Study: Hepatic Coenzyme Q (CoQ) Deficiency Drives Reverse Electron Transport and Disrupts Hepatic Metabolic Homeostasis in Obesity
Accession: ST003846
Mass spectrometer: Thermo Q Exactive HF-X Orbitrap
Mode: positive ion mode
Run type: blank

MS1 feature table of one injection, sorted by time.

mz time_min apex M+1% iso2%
338.870 17.89 1.6e4 - -
469.329 17.89 1.3e4 - -
447.347 17.89 1.1e4 - -
158.097 17.89 1.0e4 - -
166.123 17.89 8.3e3 - -
109.076 17.89 8.1e3 - -
278.903 17.92 3.0e4 - -
293.209 17.92 1.2e4 - -
184.170 17.92 1.2e4 - -
183.149 17.92 9.6e3 - -
155.043 17.92 8.4e3 - -
187.999 17.95 2.5e4 - -
261.110 17.95 2.3e4 - -
287.092 17.95 2.2e4 - -
399.347 17.95 1.1e4 - -
298.930 17.95 9.9e3 - -
286.072 17.95 9.8e3 - -
324.147 17.95 9.8e3 - -
222.074 17.97 1.4e4 - -
236.128 17.97 9.8e3 - -
172.146 17.97 9.0e3 - -
299.964 17.97 9.0e3 - -
321.240 17.97 7.3e3 - -
170.154 17.99 1.3e4 - -
114.069 17.99 1.2e4 - -
244.264 18.02 1.1e4 - -
144.139 18.02 9.2e3 - -
219.186 18.04 2.4e4 - -
275.928 18.04 1.1e4 - -
186.058 18.04 7.4e3 - -
233.201 18.07 2.6e4 - -
157.084 18.07 2.4e4 - -
680.480 18.07 1.1e4 - -
121.084 18.07 1.1e4 - -
425.215 18.07 7.8e3 - -
222.079 18.09 7.7e3 - -
106.066 18.11 1.4e4 - -
189.997 18.11 1.1e4 - -
663.454 18.11 7.8e3 - -
118.123 18.11 7.4e3 - -
216.982 18.11 7.1e3 - -
131.118 18.14 1.1e4 - -
266.119 18.14 6.2e3 - -
211.181 18.16 1.4e4 - -
277.982 18.19 6.2e3 - -
193.170 18.24 8.6e3 - -
203.184 18.24 7.9e3 - -
356.880 18.24 7.7e3 - -
239.089 18.24 7.5e3 - -
324.921 18.24 5.9e3 - -
251.056 18.26 1.8e4 - -
178.142 18.26 1.7e4 - -
148.112 18.26 1.5e4 - -
218.936 18.26 1.3e4 - -
223.116 18.26 7.5e3 - -
220.181 18.26 5.9e3 - -
214.253 18.29 6.6e3 - -
279.903 18.29 5.3e3 - -
180.063 18.31 1.1e4 - -
114.114 18.31 1.0e4 - -
195.149 18.31 5.4e3 - -
124.968 18.33 7.7e3 - -
314.342 18.33 6.4e3 - -
256.264 18.36 6.7e3 - -
144.950 18.41 1.5e4 - -
126.128 18.41 9.9e3 - -
206.173 18.41 7.1e3 - -
95.061 18.41 6.6e3 - -
422.869 18.41 6.6e3 - -
425.287 18.43 5.9e3 - -
228.039 18.43 4.9e3 - -
619.527 18.45 2.4e4 45 -
400.887 18.45 1.6e4 - -
302.940 18.45 1.5e4 - -
166.142 18.45 9.1e3 - -
149.014 18.45 8.4e3 - -
303.903 18.45 6.3e3 - -
279.094 18.45 6.0e3 - -
648.562 18.48 1.7e4 - -
382.877 18.48 1.7e4 - -
225.196 18.48 1.2e4 - -
396.916 18.48 9.3e3 - -
193.123 18.48 6.5e3 - -
269.209 18.48 5.7e3 - -
298.111 18.50 6.9e3 - -
110.060 18.50 6.1e3 - -
342.975 18.53 8.0e3 - -
205.034 18.53 7.3e3 - -
264.955 18.55 1.8e4 - -
380.917 18.57 6.8e3 - -
183.102 18.60 7.3e3 - -
166.123 18.63 6.9e3 - -
242.175 18.63 5.6e3 - -
642.603 18.65 1.2e4 - -
114.070 18.65 1.0e4 - -
243.183 18.65 8.4e3 - -
187.005 18.65 8.0e3 - -
196.181 18.65 7.2e3 - -
257.073 18.67 1.7e4 - -
113.920 18.67 7.3e3 - -
149.108 18.67 6.1e3 - -
175.090 18.67 5.3e3 - -
164.991 18.70 2.4e4 - -
155.143 18.70 1.3e4 - -
116.082 18.73 7.0e3 - -
135.102 18.73 5.6e3 - -
346.006 18.75 7.7e3 - -
127.076 18.75 7.1e3 - -
168.150 18.75 6.3e3 - -
328.842 18.77 1.1e4 - -
290.105 18.77 8.6e3 - -
228.039 18.77 8.4e3 - -
210.197 18.77 6.9e3 - -
180.175 18.80 1.6e4 - -
147.013 18.80 8.5e3 - -
226.108 18.80 6.6e3 - -
116.071 18.80 6.4e3 - -
266.119 18.80 6.0e3 - -
145.014 18.82 1.9e4 - -
93.022 18.82 9.3e3 - -
222.149 18.82 8.2e3 - -
145.134 18.82 7.8e3 - -
188.958 18.82 6.6e3 - -
145.046 18.82 6.4e3 - -
265.887 18.84 3.2e4 - -
295.098 18.84 2.8e4 - -
122.970 18.84 1.4e4 - -
239.216 18.84 1.3e4 - -
321.914 18.84 7.5e3 - -
86.097 18.84 5.7e3 - -
293.102 18.87 1.3e4 - -
164.996 18.87 1.0e4 - -
346.947 18.87 6.8e3 - -
399.251 18.87 6.6e3 - -
196.154 18.90 1.3e4 - -
346.132 18.90 9.8e3 - -
146.948 18.90 9.8e3 - -
309.227 18.90 9.5e3 - -
269.883 18.90 6.7e3 - -
116.097 18.90 6.2e3 - -
260.926 18.90 6.1e3 - -
238.964 18.90 6.1e3 - -
255.075 18.92 2.6e4 - -
304.899 18.92 2.2e4 - -
220.895 18.92 2.0e4 - -
251.047 18.92 1.2e4 - -
215.126 18.92 1.2e4 - -
81.045 18.92 1.1e4 - -
433.935 18.92 6.3e3 - -
344.114 18.92 6.1e3 - -
365.872 18.94 2.7e4 - -
328.988 18.94 2.2e4 - -
241.059 18.94 1.3e4 - -
315.968 18.94 1.1e4 - -
351.099 18.94 9.3e3 - -
195.149 18.94 8.9e3 - -
344.007 18.94 7.7e3 - -
124.968 18.94 6.8e3 - -
275.928 18.94 6.5e3 - -
283.080 18.94 6.3e3 - -
707.590 18.94 6.0e3 - -
421.335 18.94 6.0e3 - -
214.895 18.96 2.5e4 - -
234.912 18.96 1.3e4 - -
236.910 18.96 1.3e4 - -
367.870 18.96 1.2e4 - -
337.129 18.96 9.7e3 - -
411.780 18.96 8.9e3 - -
174.113 18.96 8.9e3 - -
273.921 18.96 8.5e3 - -
283.819 18.96 7.6e3 - -
338.163 18.96 6.9e3 - -
275.919 18.96 6.2e3 - -
208.181 18.96 6.2e3 - -
229.034 18.99 3.0e4 - -
189.010 18.99 2.8e4 - -
267.885 18.99 2.7e4 - -
144.951 18.99 2.0e4 - -
171.993 18.99 1.9e4 - -
222.893 18.99 1.8e4 - -
281.082 18.99 1.4e4 - -
354.819 18.99 1.0e4 - -
187.006 18.99 9.9e3 - -
172.988 18.99 8.2e3 - -
185.081 18.99 7.9e3 - -
212.165 18.99 7.4e3 - -
195.023 18.99 7.4e3 - -
171.960 18.99 6.7e3 - -
325.143 18.99 5.9e3 - -
322.910 19.01 2.4e4 - -
363.874 19.01 2.1e4 - -
195.074 19.01 1.5e4 - -
101.108 19.01 7.6e3 - -
176.126 19.01 7.6e3 - -
117.091 19.01 7.0e3 - -
283.263 19.01 6.9e3 - -
275.945 19.03 2.5e4 - -
195.173 19.03 1.6e4 - -
297.096 19.03 1.3e4 - -
196.885 19.03 1.1e4 - -
209.138 19.03 7.6e3 - -
135.102 19.03 5.8e3 - -
113.133 19.03 5.4e3 - -
277.943 19.06 2.3e4 - -
164.144 19.06 9.7e3 - -
300.885 19.06 8.8e3 - -
193.170 19.06 7.2e3 - -
150.128 19.08 1.8e4 - -
80.949 19.08 1.2e4 - -
180.039 19.08 8.7e3 - -
317.966 19.11 8.4e3 - -
253.924 19.11 8.0e3 - -
127.076 19.11 7.6e3 - -
329.205 19.11 6.7e3 - -
285.182 19.11 6.5e3 - -
144.919 19.11 6.4e3 - -
195.186 19.11 6.0e3 - -
105.034 19.11 5.8e3 - -
413.778 19.13 1.3e4 - -
116.053 19.13 7.5e3 - -
242.175 19.13 7.0e3 - -
377.849 19.13 5.9e3 - -
175.083 19.15 1.5e4 - -
356.818 19.15 1.5e4 - -
415.776 19.15 1.1e4 - -
183.149 19.15 7.0e3 - -
116.097 19.15 6.4e3 - -
144.139 19.15 6.3e3 - -
154.947 19.17 3.1e4 - -
330.986 19.17 1.9e4 - -
157.170 19.17 1.4e4 - -
150.092 19.17 1.3e4 - -
173.991 19.17 9.5e3 - -
203.184 19.17 9.4e3 - -
209.165 19.17 8.8e3 - -
222.074 19.17 7.5e3 - -
195.222 19.17 6.0e3 - -
298.111 19.20 7.2e3 - -
701.631 19.22 2.3e4 - -
347.000 19.22 1.1e4 - -
113.921 19.22 9.3e3 - -
277.201 19.22 8.1e3 - -
148.095 19.25 2.0e4 - -
195.172 19.25 1.8e4 - -
114.114 19.25 9.9e3 - -
279.890 19.25 8.9e3 - -
221.090 19.25 7.3e3 - -
236.864 19.27 1.2e4 - -
182.081 19.27 6.4e3 - -
390.259 19.30 9.9e3 - -
277.890 19.30 8.0e3 - -
151.087 19.30 7.5e3 - -
116.071 19.30 7.0e3 - -
291.253 19.30 6.7e3 - -
78.956 19.30 5.2e3 - -
121.029 19.32 7.0e3 - -
195.073 19.35 1.7e4 - -
238.864 19.35 1.0e4 - -
178.159 19.35 9.3e3 - -
259.191 19.35 7.9e3 - -
93.022 19.35 6.2e3 - -
188.958 19.38 1.2e4 - -
339.874 19.38 9.7e3 - -
195.186 19.38 5.6e3 - -
156.113 19.40 9.6e3 - -
145.134 19.40 5.8e3 - -
98.995 19.43 5.8e3 - -
166.142 19.43 5.7e3 - -
706.586 19.45 2.5e4 - -
288.290 19.45 1.3e4 - -
150.113 19.45 8.8e3 - -
125.091 19.45 6.2e3 - -
228.196 19.45 5.9e3 - -
111.922 19.47 1.7e4 - -
239.216 19.47 1.6e4 - -
242.157 19.47 1.1e4 - -
266.119 19.47 7.4e3 - -
182.190 19.50 1.2e4 - -
421.335 19.50 7.5e3 - -
329.206 19.50 6.3e3 - -
97.065 19.52 7.0e3 - -
318.900 19.52 5.9e3 - -
176.126 19.52 5.7e3 - -
116.097 19.52 5.6e3 - -
226.180 19.55 6.7e3 - -
174.113 19.55 6.3e3 - -
198.130 19.55 5.7e3 - -
258.180 19.58 1.2e4 - -
107.967 19.58 9.0e3 - -
210.197 19.58 6.9e3 - -
240.982 19.58 6.5e3 - -
170.118 19.58 6.4e3 - -
115.088 19.60 1.1e4 - -
293.966 19.60 9.7e3 - -
106.066 19.60 7.9e3 - -
185.081 19.60 7.2e3 - -
324.147 19.60 6.8e3 - -
343.871 19.60 6.4e3 - -
210.160 19.60 5.6e3 - -
206.154 19.63 9.7e3 - -
338.163 19.66 7.9e3 - -
707.590 19.66 7.7e3 - -
124.076 19.66 6.8e3 - -
125.071 19.66 6.7e3 - -
109.102 19.66 6.1e3 - -
199.144 19.66 5.6e3 - -
304.175 19.66 5.1e3 - -
193.170 19.68 8.1e3 - -
191.018 19.68 6.8e3 - -
143.118 19.68 6.8e3 - -
157.122 19.68 6.0e3 - -
274.910 19.71 1.6e4 - -
161.107 19.71 1.3e4 - -
236.128 19.71 9.0e3 - -
415.254 19.71 5.5e3 - -
189.020 19.73 1.4e4 - -
183.149 19.73 1.0e4 - -
114.069 19.73 9.4e3 - -
192.158 19.73 8.4e3 - -
203.184 19.73 7.7e3 - -
237.196 19.73 7.1e3 - -
219.899 19.73 6.7e3 - -
314.142 19.73 6.5e3 - -
290.105 19.73 6.4e3 - -
239.081 19.79 1.5e4 - -
207.149 19.79 1.2e4 - -
225.196 19.79 9.5e3 - -
477.310 19.79 8.5e3 - -
110.060 19.79 6.8e3 - -
291.253 19.79 5.7e3 - -
173.037 19.79 4.7e3 - -
155.154 19.81 9.9e3 - -
271.098 19.81 8.7e3 - -
350.896 19.81 7.0e3 - -
176.983 19.81 6.1e3 - -
294.228 19.84 1.3e4 - -
267.172 19.84 8.9e3 - -
176.126 19.84 6.4e3 - -
144.063 19.84 5.8e3 - -
115.123 19.87 8.4e3 - -
81.521 19.87 7.0e3 - -
195.024 19.87 6.0e3 - -
116.053 19.89 8.5e3 - -
301.187 19.89 7.2e3 - -
123.041 19.89 6.9e3 - -
304.175 19.89 6.9e3 - -
399.251 19.89 6.7e3 - -
261.076 19.89 6.1e3 - -
130.123 19.89 5.7e3 - -
116.096 19.89 5.5e3 - -
135.092 19.91 7.3e3 - -
250.892 19.94 8.4e3 - -
181.134 19.94 7.2e3 - -
336.129 19.97 6.1e3 - -
153.139 19.99 1.4e4 - -
79.019 19.99 8.7e3 - -
179.154 19.99 7.7e3 - -
259.191 19.99 7.2e3 - -
110.097 20.05 8.6e3 - -
222.149 20.05 8.5e3 - -
121.084 20.05 8.4e3 - -
380.858 20.05 6.3e3 - -
339.874 20.05 6.0e3 - -
195.222 20.05 4.6e3 - -
256.930 20.05 4.6e3 - -
169.134 20.07 8.9e3 - -
742.657 20.10 1.9e4 - -
167.154 20.10 1.5e4 - -
136.112 20.10 1.1e4 - -
184.920 20.10 6.9e3 - -
264.943 20.13 1.7e4 - -
415.254 20.13 7.3e3 - -
175.090 20.13 6.6e3 - -
109.102 20.13 6.1e3 - -
624.629 20.15 1.1e4 - -
116.096 20.15 5.2e3 - -
218.016 20.17 1.3e4 - -
192.138 20.20 2.3e4 - -
195.074 20.20 1.5e4 - -
239.082 20.20 1.3e4 - -
195.149 20.20 8.6e3 - -
166.142 20.20 7.6e3 - -
112.087 20.20 6.1e3 - -
86.097 20.20 5.6e3 - -
346.132 20.20 5.4e3 - -
241.032 20.23 1.9e4 - -
197.184 20.23 9.5e3 - -
117.091 20.23 8.9e3 - -
220.888 20.25 1.4e4 - -
282.953 20.25 7.4e3 - -
414.269 20.25 6.7e3 - -
95.061 20.28 9.0e3 - -
178.159 20.28 6.4e3 - -
182.118 20.28 5.9e3 - -
216.982 20.31 1.5e4 - -
550.629 20.31 8.4e3 - -
325.143 20.31 6.1e3 - -
238.964 20.33 1.9e4 - -
203.956 20.33 8.9e3 - -
92.038 20.33 8.8e3 - -
